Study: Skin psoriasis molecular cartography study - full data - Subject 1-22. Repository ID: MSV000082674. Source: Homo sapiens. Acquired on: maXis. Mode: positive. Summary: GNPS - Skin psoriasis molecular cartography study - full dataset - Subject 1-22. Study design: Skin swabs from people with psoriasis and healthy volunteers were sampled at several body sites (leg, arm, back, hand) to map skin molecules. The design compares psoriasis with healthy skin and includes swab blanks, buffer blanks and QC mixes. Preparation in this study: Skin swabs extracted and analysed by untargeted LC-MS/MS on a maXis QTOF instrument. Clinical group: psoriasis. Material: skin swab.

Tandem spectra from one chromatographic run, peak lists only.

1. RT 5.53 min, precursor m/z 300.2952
|mass/charge|abundance|
|:-:|:-:|
|119.093|39|
|125.096|41|
|128.064|36|
|138.142|46|
|153.058|39|
|153.157|36|
|211.208|53|
|236.237|34|
|240.246|46|
|252.270|36|
|258.257|48|
|264.237|39|
|264.274|40|
|282.280|999|
|283.279|188|
|284.288|70|
|298.237|34|
|300.292|104|

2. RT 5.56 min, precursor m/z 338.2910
|mass/charge|abundance|
|:-:|:-:|
|131.110|177|
|165.086|123|
|177.116|230|
|193.084|160|
|195.073|123|
|195.123|185|
|219.177|115|
|225.108|129|
|259.217|205|
|261.166|121|
|267.217|101|
|272.125|166|
|278.138|152|
|321.181|101|
|321.265|999|
|322.269|393|
|336.180|107|
|336.245|109|

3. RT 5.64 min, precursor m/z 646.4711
|mass/charge|abundance|
|:-:|:-:|
|87.045|183|
|89.060|227|
|133.084|183|
|171.173|112|
|175.099|133|
|177.114|162|
|181.049|120|
|233.151|107|
|279.130|109|
|327.118|131|
|354.142|94|
|357.128|99|
|498.488|94|
|603.406|117|
|625.360|109|
|629.442|171|
|644.458|106|
|646.470|999|

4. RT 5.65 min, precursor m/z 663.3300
|mass/charge|abundance|
|:-:|:-:|
|97.066|144|
|133.089|139|
|187.071|124|
|227.119|88|
|229.148|155|
|239.164|83|
|249.115|103|
|255.018|103|
|277.177|84|
|315.361|102|
|405.282|108|
|438.227|114|
|468.212|80|
|475.235|233|
|487.222|86|
|503.293|83|
|661.399|153|
|663.330|999|

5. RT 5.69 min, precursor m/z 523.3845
|mass/charge|abundance|
|:-:|:-:|
|95.058|145|
|99.081|290|
|101.093|249|
|117.094|193|
|157.122|999|
|184.073|852|
|215.165|433|
|221.154|163|
|227.136|196|
|228.213|166|
|235.208|168|
|253.142|161|
|273.212|177|
|331.249|166|
|507.318|152|
|520.351|210|
|521.306|154|
|521.343|304|

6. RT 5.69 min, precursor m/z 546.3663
|mass/charge|abundance|
|:-:|:-:|
|141.081|103|
|199.172|138|
|217.115|105|
|229.140|105|
|237.151|164|
|239.163|130|
|243.177|103|
|363.178|99|
|387.271|115|
|403.264|126|
|421.259|111|
|447.013|99|
|447.309|103|
|487.288|103|
|503.312|126|
|504.339|111|
|544.340|180|
|546.373|999|

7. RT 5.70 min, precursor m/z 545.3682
|mass/charge|abundance|
|:-:|:-:|
|83.054|25|
|102.071|26|
|115.074|23|
|133.065|23|
|133.085|26|
|165.124|34|
|177.116|23|
|184.073|43|
|189.110|23|
|191.149|22|
|199.168|42|
|263.201|26|
|265.181|29|
|484.196|23|
|503.317|38|
|513.323|30|
|543.310|27|
|545.367|999|

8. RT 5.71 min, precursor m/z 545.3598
|mass/charge|abundance|
|:-:|:-:|
|95.086|80|
|109.100|35|
|137.069|45|
|168.000|36|
|183.100|36|
|200.177|34|
|257.024|36|
|266.157|38|
|273.191|34|
|277.140|36|
|329.209|54|
|363.291|38|
|367.148|31|
|472.303|33|
|487.287|44|
|499.508|36|
|543.329|47|
|545.366|999|

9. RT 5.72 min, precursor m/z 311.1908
|mass/charge|abundance|
|:-:|:-:|
|85.099|155|
|86.104|178|
|91.057|174|
|99.113|368|
|109.099|171|
|123.118|517|
|167.110|162|
|176.103|219|
|197.148|133|
|199.050|171|
|211.133|149|
|212.134|206|
|247.209|311|
|275.221|159|
|293.211|999|
|295.235|200|
|309.180|171|
|309.207|143|

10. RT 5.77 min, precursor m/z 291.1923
|mass/charge|abundance|
|:-:|:-:|
|108.073|85|
|123.121|91|
|159.115|107|
|163.109|120|
|210.162|56|
|217.160|57|
|235.173|95|
|253.065|66|
|255.238|69|
|291.195|999|

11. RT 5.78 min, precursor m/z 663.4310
|mass/charge|abundance|
|:-:|:-:|
|177.090|72|
|177.119|48|
|190.098|60|
|208.096|45|
|227.197|46|
|355.153|93|
|371.209|58|
|389.140|45|
|391.231|52|
|396.273|56|
|422.227|56|
|453.250|46|
|491.245|47|
|609.390|47|
|660.492|56|
|661.326|66|
|661.392|71|
|663.429|999|

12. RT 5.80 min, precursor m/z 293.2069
|mass/charge|abundance|
|:-:|:-:|
|133.065|87|
|183.176|125|
|247.082|78|
|257.150|108|
|271.108|104|
|273.188|82|
|275.201|92|
|275.225|115|
|277.213|49|
|291.196|519|
|293.210|999|

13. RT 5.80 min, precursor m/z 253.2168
|mass/charge|abundance|
|:-:|:-:|
|91.056|116|
|95.087|102|
|115.078|105|
|121.100|166|
|123.118|119|
|137.139|141|
|139.151|130|
|151.146|229|
|153.129|121|
|161.136|150|
|165.135|149|
|193.193|105|
|207.135|106|
|211.977|105|
|217.193|999|
|218.200|139|
|235.210|526|
|253.219|621|

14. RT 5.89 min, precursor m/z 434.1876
|mass/charge|abundance|
|:-:|:-:|
|165.094|110|
|183.102|139|
|225.151|268|
|241.156|95|
|261.172|103|
|267.214|103|
|284.153|118|
|287.201|183|
|297.234|135|
|313.206|190|
|330.206|137|
|331.220|183|
|332.227|188|
|349.224|181|
|349.251|118|
|361.167|97|
|393.172|335|
|411.172|999|

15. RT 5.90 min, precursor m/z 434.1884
|mass/charge|abundance|
|:-:|:-:|
|135.086|124|
|184.140|119|
|226.158|112|
|233.229|122|
|241.144|131|
|243.167|236|
|244.167|154|
|254.198|117|
|269.173|124|
|280.181|136|
|287.178|115|
|331.216|337|
|349.198|126|
|393.160|690|
|411.174|999|
|412.169|253|
|417.256|253|
|430.187|117|

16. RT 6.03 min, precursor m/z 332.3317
|mass/charge|abundance|
|:-:|:-:|
|91.054|278|
|111.120|173|
|119.084|232|
|120.947|194|
|178.135|205|
|190.955|87|
|194.871|239|
|199.190|97|
|203.180|170|
|212.243|163|
|229.160|166|
|238.225|229|
|271.219|153|
|280.017|80|
|291.192|101|
|296.230|101|
|315.203|163|
|332.336|999|

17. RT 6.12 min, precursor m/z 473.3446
|mass/charge|abundance|
|:-:|:-:|
|85.974|102|
|113.090|32|
|117.090|25|
|118.063|30|
|137.128|29|
|141.130|38|
|175.132|29|
|183.107|31|
|189.074|32|
|223.129|29|
|230.941|25|
|385.122|29|
|391.122|32|
|409.136|44|
|426.157|39|
|435.183|31|
|471.329|45|
|473.343|999|

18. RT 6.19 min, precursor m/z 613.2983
|mass/charge|abundance|
|:-:|:-:|
|133.086|86|
|177.108|63|
|226.157|41|
|233.070|128|
|251.083|56|
|287.186|42|
|305.200|46|
|309.282|54|
|313.201|37|
|315.162|108|
|321.242|149|
|327.200|60|
|489.322|56|
|517.386|57|
|533.337|212|
|534.342|88|
|611.383|38|
|613.294|999|

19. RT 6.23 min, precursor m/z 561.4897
|mass/charge|abundance|
|:-:|:-:|
|133.086|42|
|169.126|27|
|177.110|35|
|177.171|29|
|188.157|24|
|223.173|29|
|261.935|26|
|263.272|24|
|273.219|25|
|321.282|36|
|366.274|28|
|419.389|31|
|433.400|42|
|525.473|24|
|526.477|24|
|543.475|76|
|559.374|39|
|561.486|999|

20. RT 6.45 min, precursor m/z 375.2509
|mass/charge|abundance|
|:-:|:-:|
|177.121|117|
|187.146|53|
|202.090|50|
|231.213|40|
|249.120|59|
|281.247|15|
|315.231|43|
|317.211|65|
|330.050|40|
|355.276|61|
|370.005|35|
|375.250|999|

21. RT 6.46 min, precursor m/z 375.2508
|mass/charge|abundance|
|:-:|:-:|
|124.043|40|
|159.078|45|
|177.163|41|
|220.127|24|
|223.139|44|
|245.078|15|
|312.299|31|
|315.035|18|
|319.229|36|
|357.298|45|
|373.272|29|
|373.342|26|
|375.249|999|

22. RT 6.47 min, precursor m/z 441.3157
|mass/charge|abundance|
|:-:|:-:|
|89.062|266|
|95.049|281|
|101.064|239|
|177.111|259|
|180.143|220|
|187.114|174|
|195.120|247|
|218.198|262|
|233.164|231|
|255.229|193|
|263.158|231|
|272.166|243|
|291.232|359|
|315.178|999|
|335.253|316|
|379.325|189|
|422.380|224|
|441.315|517|

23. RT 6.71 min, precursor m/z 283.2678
|mass/charge|abundance|
|:-:|:-:|
|116.077|127|
|131.087|105|
|149.131|133|
|245.231|122|
|283.265|999|

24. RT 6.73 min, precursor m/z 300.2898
|mass/charge|abundance|
|:-:|:-:|
|97.098|32|
|109.102|34|
|121.103|27|
|127.108|58|
|153.130|48|
|161.131|32|
|165.126|46|
|179.144|35|
|223.151|36|
|239.246|39|
|245.227|64|
|258.233|35|
|264.240|35|
|281.262|66|
|282.275|51|
|283.274|64|
|300.293|999|

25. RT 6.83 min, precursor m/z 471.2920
|mass/charge|abundance|
|:-:|:-:|
|77.061|45|
|133.086|50|
|143.102|67|
|177.123|59|
|195.125|174|
|196.137|48|
|213.043|48|
|259.051|54|
|283.275|99|
|342.253|66|
|391.344|999|
|392.292|42|
|392.347|75|
|393.332|49|
|394.352|48|
|399.279|50|
|409.189|65|
|469.325|53|

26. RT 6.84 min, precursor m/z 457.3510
|mass/charge|abundance|
|:-:|:-:|
|93.072|82|
|133.086|60|
|135.113|57|
|157.126|60|
|161.126|56|
|169.098|74|
|170.104|67|
|177.127|50|
|185.137|75|
|221.002|58|
|245.232|71|
|270.240|81|
|288.247|50|
|315.197|70|
|393.222|52|
|414.249|50|
|455.360|122|
|457.350|999|

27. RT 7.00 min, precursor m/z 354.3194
|mass/charge|abundance|
|:-:|:-:|
|77.006|178|
|99.056|112|
|100.109|101|
|101.043|176|
|107.078|77|
|147.087|99|
|161.136|112|
|193.153|108|
|205.194|130|
|261.233|68|
|313.291|123|
|314.287|110|
|315.303|92|
|331.303|643|
|335.296|257|
|349.312|92|
|352.319|340|
|354.319|999|

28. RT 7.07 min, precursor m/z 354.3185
|mass/charge|abundance|
|:-:|:-:|
|85.069|222|
|96.010|209|
|99.062|215|
|112.068|123|
|113.059|150|
|141.115|137|
|142.068|150|
|149.024|171|
|156.142|178|
|189.007|192|
|206.192|130|
|253.289|120|
|293.263|154|
|313.298|267|
|331.302|999|
|332.313|157|
|352.324|263|
|354.319|756|

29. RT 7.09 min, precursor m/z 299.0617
|mass/charge|abundance|
|:-:|:-:|
|155.113|188|
|207.024|146|
|256.264|384|
|257.287|167|
|258.272|103|
|267.998|135|
|283.041|117|
|284.032|329|
|299.063|999|

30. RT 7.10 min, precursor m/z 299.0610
|mass/charge|abundance|
|:-:|:-:|
|189.122|139|
|256.264|181|
|257.251|139|
|263.280|178|
|265.020|194|
|267.007|139|
|268.976|226|
|271.228|158|
|281.059|294|
|282.076|136|
|283.037|320|
|284.039|188|
|286.006|71|
|297.254|152|
|299.061|999|
